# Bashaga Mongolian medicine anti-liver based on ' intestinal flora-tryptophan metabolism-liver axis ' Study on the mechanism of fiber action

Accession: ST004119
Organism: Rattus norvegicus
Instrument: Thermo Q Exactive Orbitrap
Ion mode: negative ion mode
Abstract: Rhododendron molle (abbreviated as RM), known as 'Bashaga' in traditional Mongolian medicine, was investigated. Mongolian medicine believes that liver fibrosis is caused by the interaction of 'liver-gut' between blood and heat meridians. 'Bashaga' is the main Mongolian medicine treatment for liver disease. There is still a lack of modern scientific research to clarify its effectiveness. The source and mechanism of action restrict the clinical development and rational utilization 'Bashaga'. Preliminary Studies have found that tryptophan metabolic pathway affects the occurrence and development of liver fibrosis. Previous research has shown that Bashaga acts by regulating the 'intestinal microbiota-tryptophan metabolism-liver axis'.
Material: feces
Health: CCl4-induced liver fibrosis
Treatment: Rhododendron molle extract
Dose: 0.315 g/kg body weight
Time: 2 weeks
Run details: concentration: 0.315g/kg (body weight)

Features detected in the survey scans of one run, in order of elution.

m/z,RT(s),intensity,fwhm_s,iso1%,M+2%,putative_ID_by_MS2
503.301,278,2.4e6,13,31,-,
473.327,280,2.8e6,15,35,6,
485.290,280,2.7e6,37,32,-,
565.247,280,1.4e6,11,43,-,
291.124,283,3.1e6,7,17,-,
500.297,283,2.9e6,11,25,-,
287.223,283,2.4e6,9,16,-,
553.319,283,6.6e5,45,32,-,
567.299,285,3.3e6,13,35,-,
229.144,287,1.5e7,9,13,-,
503.337,287,8.0e6,11,31,5,
331.249,287,4.5e6,13,19,3,
225.149,287,2.1e6,9,16,-,
671.275,287,1.5e6,11,41,-,
675.306,287,8.0e5,15,50,-,
473.291,287,7.7e5,37,-,-,
141.867,289,1.7e6,24,-,-,
143.864,289,1.0e6,26,-,-,
257.082,289,9.6e5,9,-,-,
489.322,291,6.7e6,11,32,-,
551.268,291,1.5e6,13,32,-,
515.301,291,1.0e6,28,31,-,
552.318,291,8.1e5,11,-,-,
453.286,293,1.2e7,11,27,4,
375.184,293,3.0e6,11,21,-,
409.172,293,6.5e5,13,21,-,
471.311,296,1.5e7,9,33,-,
407.280,296,1.0e7,13,27,4,
517.317,296,1.4e6,11,31,-,
327.217,296,1.2e6,11,19,-,
501.285,296,7.4e5,13,34,-,
521.348,298,2.0e6,11,28,-,
539.304,300,9.1e5,35,32,-,
485.327,304,1.2e6,13,32,-,
272.056,307,1.8e6,11,14,-,
385.238,307,9.9e5,13,29,-,
421.259,309,5.8e6,9,25,3,
579.263,309,3.0e6,11,33,-,
499.306,309,2.0e6,9,33,-,
195.810,309,1.5e6,50,-,-,
313.238,309,1.1e6,11,18,-,
267.160,309,6.4e5,9,-,-,
551.268,311,1.9e6,15,39,-,
197.807,311,1.8e6,45,-,-,
241.898,311,1.5e6,28,-,-,
122.893,311,1.2e6,43,-,-,
377.200,311,1.0e6,13,-,-,
199.804,311,9.0e5,45,-,-,
195.905,311,8.3e5,28,-,-,
484.302,313,1.5e7,9,26,5,
473.327,313,8.2e6,11,31,5,
467.312,313,4.1e6,9,28,6,
421.307,313,2.7e6,9,31,-,
387.254,313,2.5e6,11,26,-,
141.867,313,1.9e6,21,-,-,
433.259,313,1.6e6,9,27,-,
143.864,313,1.2e6,32,-,-,
168.886,313,1.0e6,43,-,-,
457.283,313,8.7e5,9,22,-,
435.275,313,6.5e5,19,34,-,
487.306,315,5.1e6,13,31,-,
593.334,315,2.4e6,9,34,7,
221.081,315,1.9e6,9,-,-,
475.306,315,8.5e5,32,35,-,
533.312,315,7.4e5,11,31,-,
487.342,317,2.2e7,13,32,6,
515.301,317,1.2e7,9,34,-,
501.322,317,1.0e7,13,31,-,
302.067,317,4.1e6,9,16,-,
389.269,317,1.8e6,11,-,-,
521.257,317,9.7e5,11,32,-,
535.237,317,8.1e5,11,35,-,
555.331,317,6.9e5,15,25,-,
572.320,319,7.0e5,13,35,-,
146.965,322,2.6e6,52,-,-,
329.233,322,2.1e6,13,19,-,
293.176,324,2.2e6,11,19,-,
503.232,326,1.7e6,9,21,-,
193.086,326,1.6e6,9,-,-,
399.184,326,7.2e5,13,23,-,
451.270,328,2.1e6,11,30,-,
377.200,328,1.6e6,17,-,-,
463.306,328,1.1e6,27,32,-,
485.290,330,3.0e6,17,28,-,
498.282,330,2.1e6,6,25,-,
539.304,334,1.4e7,10,27,5,
567.299,334,4.0e6,10,29,-,
596.322,334,2.2e6,21,41,-,
465.322,334,1.8e6,19,31,-,
565.283,334,1.7e6,23,30,-,
469.296,334,1.2e6,13,34,-,
879.634,334,1.1e6,8,80,-,
545.278,334,8.4e5,13,30,-,
555.299,334,8.4e5,10,-,-,
459.311,334,7.5e5,15,-,-,
437.290,336,2.5e8,8,28,5,
391.285,336,1.9e8,8,26,4,
783.577,336,1.2e8,8,50,14,
459.272,336,9.1e6,8,25,-,C25H40NaO6-
537.215,336,5.3e6,10,26,10,
883.501,336,5.0e6,10,60,24,
499.306,336,3.5e6,13,36,-,
805.558,336,2.6e6,8,53,16,
498.318,336,2.2e6,8,26,55,
449.327,336,2.1e6,17,28,-,
926.482,336,1.7e6,10,58,11,
409.296,336,1.5e6,8,-,-,
477.321,336,1.2e6,19,39,-,
325.184,336,1.2e6,13,14,-,
523.273,336,1.1e6,17,42,-,
447.311,336,9.9e5,13,38,-,
461.292,336,9.2e5,10,38,-,
126.904,336,9.1e5,25,-,-,
165.018,336,9.0e5,19,-,-,
782.564,336,8.7e5,8,-,-,
493.354,336,8.2e5,10,28,-,
553.285,336,7.6e5,10,52,-,
495.332,336,7.3e5,19,-,-,
410.231,336,7.3e5,15,-,-,
445.295,336,7.0e5,19,-,-,
865.618,336,6.7e5,15,50,-,
487.236,336,6.6e5,6,-,-,
359.189,339,2.9e7,10,19,4,
315.254,339,9.9e6,8,19,-,
407.280,339,8.2e6,8,26,-,
551.304,339,2.4e6,10,41,-,
497.294,339,1.8e6,8,25,-,
799.571,339,1.7e6,8,47,-,
497.348,339,1.4e6,10,30,-,
721.428,339,1.3e6,10,33,-,
491.301,339,1.2e6,8,-,-,
371.949,339,9.2e5,6,-,-,
503.339,339,7.3e5,23,-,-,
423.184,339,7.0e5,12,-,-,
257.175,341,1.4e6,8,-,-,
593.334,341,1.4e6,15,47,-,
393.195,341,8.0e5,15,-,-,
471.311,343,2.1e7,15,34,-,
486.318,343,5.3e6,10,27,-,
469.328,343,1.1e6,6,-,-,
448.306,343,9.7e5,6,-,-,
595.349,345,6.2e7,11,38,8,
658.345,345,7.8e6,11,41,10,
617.331,345,2.8e6,11,37,-,
631.326,345,1.2e6,8,29,-,
556.288,345,9.5e5,11,-,-,
680.327,345,9.3e5,8,43,-,
534.307,345,6.6e5,8,34,-,
537.288,347,1.8e7,11,31,-,
553.320,347,2.5e6,13,35,-,
504.369,347,1.5e6,11,32,-,
781.560,347,1.3e6,17,-,-,
622.266,347,7.4e5,8,33,-,
863.602,349,1.1e6,11,60,-,
538.353,349,9.3e5,11,-,-,
549.252,349,6.8e5,11,24,-,
617.368,351,4.0e6,11,36,9,
453.262,351,6.7e5,32,22,21,
499.306,353,3.5e7,11,33,5,
567.294,353,1.1e6,11,34,-,
309.170,353,8.1e5,6,-,-,
584.283,353,7.5e5,8,33,-,
435.275,355,3.7e7,11,28,-,
389.269,355,2.1e7,11,26,-,
293.176,355,4.8e6,11,19,2,
779.545,355,1.8e6,8,43,-,
457.257,355,1.5e6,11,28,-,
236.105,355,1.3e6,8,-,-,
452.265,355,1.0e6,8,-,-,
519.278,355,9.8e5,11,30,-,
425.246,355,7.0e5,11,-,-,
449.327,357,1.6e6,28,29,-,
535.199,357,8.9e5,13,27,-,
313.238,362,5.9e6,9,19,2,
580.327,362,1.4e6,11,31,-,
465.321,362,1.0e6,13,-,-,
387.254,362,6.7e5,11,24,-,
485.327,364,1.2e7,15,34,-,
363.254,364,1.2e6,7,-,-,
482.287,366,2.9e6,11,25,-,
501.322,366,2.9e6,9,32,-,
437.290,368,8.6e6,15,29,5,
459.272,368,3.3e6,15,27,4,
141.867,368,2.7e6,86,-,-,
143.864,368,1.7e6,47,-,-,
146.965,370,3.9e6,19,-,-,
309.170,370,3.8e6,9,19,-,
160.841,370,1.4e6,51,-,-,
162.838,370,1.2e6,47,-,-,
505.353,370,1.2e6,11,32,-,
495.278,370,9.4e5,13,34,-,
497.348,370,7.5e5,19,33,-,
391.285,373,1.0e8,15,26,4,
473.327,373,4.1e7,11,33,6,
783.576,373,1.2e7,13,51,16,
315.254,373,5.3e6,17,20,2,
536.322,373,3.7e6,11,32,6,
558.304,373,1.9e6,9,23,-,
805.558,373,1.7e6,13,45,12,
427.261,373,1.2e6,15,25,32,
865.617,373,1.1e6,9,57,17,
541.314,373,1.1e6,11,24,-,
424.246,375,4.4e6,9,20,-,
645.494,375,2.6e6,9,38,11,
491.210,375,1.5e6,15,31,4,
534.192,375,6.8e5,15,-,-,
487.343,377,4.3e6,9,31,-,
485.327,381,4.4e6,9,31,-,
377.269,381,1.9e6,9,26,-,
214.879,383,5.5e6,50,2,32,
187.860,383,2.9e6,90,-,-,
168.886,383,2.2e6,48,2,34,
122.893,383,2.1e6,50,-,-,
189.857,383,1.9e6,92,-,-,
374.244,383,1.4e6,9,21,-,
420.250,383,1.4e6,9,23,-,
580.327,383,1.2e6,11,34,8,
186.897,383,7.9e5,50,-,-,
321.207,385,3.7e6,11,19,-,
286.072,385,8.3e5,9,-,-,
124.890,385,6.8e5,50,-,-,
596.322,388,2.6e6,11,37,7,
469.295,388,9.0e5,9,32,-,
453.231,388,6.5e5,11,24,-,
311.222,390,1.2e6,13,20,2,
239.128,392,2.6e6,9,15,-,
195.138,392,2.2e6,9,13,-,
305.175,392,8.7e5,9,19,-,
445.295,394,6.8e5,9,26,-,
523.309,396,2.0e6,11,30,-,
293.176,396,1.2e6,11,20,-,
483.311,396,1.0e6,11,30,-,
433.332,396,6.4e5,9,30,-,
313.238,398,2.6e6,20,21,-,
503.338,398,1.1e6,9,30,-,
455.316,401,1.4e6,9,33,-,
438.262,403,1.2e7,11,20,3,
487.342,403,2.6e6,17,32,5,
484.302,403,1.5e6,9,25,-,
457.332,405,3.8e7,9,32,5,
389.269,405,9.2e6,13,26,3,
525.319,405,1.6e6,13,29,5,
116.927,405,1.2e6,48,-,-,
435.275,405,7.2e5,13,31,-,
847.607,405,6.6e5,11,58,27,
471.311,407,1.1e7,9,31,-,
641.463,407,8.2e5,36,-,-,
535.273,411,8.1e6,11,31,3,
197.807,411,2.7e6,54,3,46,
505.353,411,1.3e6,11,36,-,
445.295,411,7.0e5,11,30,-,
195.810,414,2.2e6,52,3,-,
241.898,416,6.4e6,22,2,43,
195.905,416,3.3e6,48,2,1,
146.937,416,1.2e6,45,-,-,
190.927,416,8.3e5,50,-,-,
279.233,418,1.2e6,9,19,-,
245.894,418,1.0e6,20,5,15,
315.254,420,1.5e6,11,19,-,
335.222,420,1.1e6,11,-,-,
479.301,422,3.1e6,9,-,-,
453.301,422,3.1e6,9,31,-,
285.207,424,1.7e6,9,-,-,
433.295,424,1.6e6,9,-,-,
526.314,424,7.1e5,11,-,-,
849.623,429,9.7e6,8,63,16,
459.272,429,4.6e6,19,39,-,
476.278,429,3.0e6,8,27,-,
457.332,429,2.6e6,8,30,-,
500.278,429,1.1e6,8,-,-,
391.285,431,7.6e8,10,27,4,
783.576,431,4.4e8,8,53,15,
307.191,431,4.7e7,8,19,2,
437.290,431,4.5e7,10,29,5,
805.558,431,2.1e7,10,58,14,C48H78NaO8-
491.210,431,1.2e7,10,30,8,
485.327,431,1.1e7,12,30,3,
427.261,431,9.5e6,12,29,27,
449.327,431,9.0e6,8,34,4,
837.493,431,8.5e6,10,42,16,
836.487,431,7.4e6,10,-,-,
289.181,431,6.2e6,8,14,-,
580.327,431,5.0e6,12,54,-,
877.618,431,4.5e6,8,54,18,
537.288,431,3.7e6,10,26,5,
523.308,431,3.6e6,25,28,-,
339.199,431,2.7e6,10,27,-,
535.273,431,2.3e6,8,29,-,
534.192,431,2.2e6,12,30,-,
483.272,431,2.1e6,8,-,-,
841.618,431,1.6e6,8,73,-,
972.618,431,1.4e6,8,55,-,
465.304,431,1.2e6,10,44,-,
195.896,431,1.1e6,12,-,-,
497.294,431,1.0e6,8,-,-,
515.304,431,1.0e6,10,35,-,
391.081,431,9.9e5,12,-,-,
499.309,431,9.4e5,8,-,-,
532.213,431,9.4e5,10,-,-,
557.314,431,9.3e5,8,-,-,
511.272,431,7.5e5,10,-,-,
460.083,431,6.8e5,8,-,-,
454.281,431,6.6e5,14,-,-,
471.311,433,4.7e6,12,24,-,
863.602,433,2.3e6,8,48,-,
391.493,433,9.7e5,14,-,-,
391.243,433,8.3e5,10,-,-,
781.561,435,1.3e7,6,56,-,
521.293,435,5.2e6,10,34,-,
910.616,435,1.1e6,6,61,-,
165.018,435,9.1e5,12,-,-,
389.269,437,3.2e7,8,26,-,
476.262,437,3.2e6,8,26,-,
315.254,437,3.1e6,8,20,-,
803.543,437,1.5e6,8,-,-,
564.330,437,1.4e6,8,-,-,
425.246,437,1.1e6,6,-,-,
483.311,437,9.5e5,13,-,-,
449.244,437,9.0e5,8,23,37,
435.275,437,8.1e5,6,24,-,
552.127,437,7.1e5,17,17,86,
187.860,439,2.3e6,26,-,-,
141.867,439,2.0e6,28,-,-,
461.327,439,1.5e6,11,35,-,
143.864,439,1.4e6,26,-,-,
189.857,439,1.4e6,21,-,-,
160.841,439,9.5e5,15,-,-,
168.886,441,1.3e6,54,-,-,
487.343,441,6.7e5,9,36,-,
847.608,445,2.8e6,9,64,-,
911.639,445,2.3e6,7,66,27,
608.207,445,1.5e6,9,32,34,
504.369,445,1.1e6,11,26,-,
415.281,445,7.1e5,9,-,-,
455.316,448,7.3e7,9,32,4,
635.226,448,1.8e6,9,29,42,
473.327,448,1.6e6,9,31,-,
601.246,448,1.4e6,9,26,19,
540.294,448,1.2e6,9,40,-,
616.157,448,1.2e6,9,35,95,
501.322,448,1.1e6,11,28,-,
489.322,448,9.9e5,9,34,-,
555.241,448,9.6e5,9,45,-,
538.353,450,1.2e6,7,37,7,
540.330,452,1.9e6,9,26,-,
195.810,452,1.4e6,87,-,-,
535.273,452,1.3e6,15,30,-,
199.804,452,8.6e5,89,-,-,
433.332,454,1.6e6,13,30,5,
349.238,456,5.2e6,9,21,-,
241.898,456,3.6e6,46,2,-,
214.879,456,2.8e6,52,3,32,
195.905,456,1.9e6,50,2,-,
461.327,456,1.5e6,11,31,-,
122.893,456,1.4e6,65,-,-,
146.937,456,1.0e6,115,-,-,
190.928,456,7.5e5,115,-,-,
452.278,458,1.6e7,9,23,4,
197.807,458,1.7e6,89,-,-,
521.294,458,1.2e6,11,30,-,
311.223,461,4.9e6,9,20,-,
481.353,461,9.0e5,11,35,-,
537.325,463,6.6e5,15,35,-,
271.228,467,6.2e6,9,17,-,
540.330,469,1.9e7,9,29,5,
557.320,469,1.8e6,9,27,6,
480.309,469,7.7e5,9,24,-,
608.318,469,7.2e5,9,26,-,
309.207,471,3.4e6,11,20,-,
449.327,478,7.7e6,9,29,5,
295.228,478,1.4e6,9,20,-,
481.353,478,1.1e6,9,31,-,
566.346,478,7.8e5,9,31,-,
455.316,482,1.7e7,11,31,-,
478.294,482,2.9e6,11,25,-,
483.311,482,1.9e6,9,32,-,
523.304,482,9.8e5,9,33,-,
436.283,487,5.5e6,9,23,-,
373.205,487,1.2e6,22,20,4,
457.333,491,3.8e6,9,29,-,
537.289,491,7.7e5,15,28,-,
566.346,493,5.2e6,9,29,6,
363.254,493,3.9e6,9,22,-,
146.965,495,3.5e6,111,-,-,
233.154,495,1.8e6,11,16,-,
397.168,495,1.5e6,11,-,-,
422.108,495,1.4e6,22,21,61,
509.288,495,8.3e5,30,29,5,
602.178,495,6.7e5,11,30,74,
524.335,497,8.7e5,9,-,-,
243.899,500,3.8e6,91,-,-,
245.894,500,1.5e6,94,4,2,
115.919,504,1.8e6,46,-,-,
453.301,504,1.7e6,9,34,-,
313.238,504,1.5e6,9,18,-,
297.243,506,2.7e7,22,21,2,
365.231,506,8.4e5,22,23,-,
462.299,508,1.8e6,11,23,-,
485.327,508,1.3e6,9,30,-,
328.249,508,8.8e5,9,19,-,
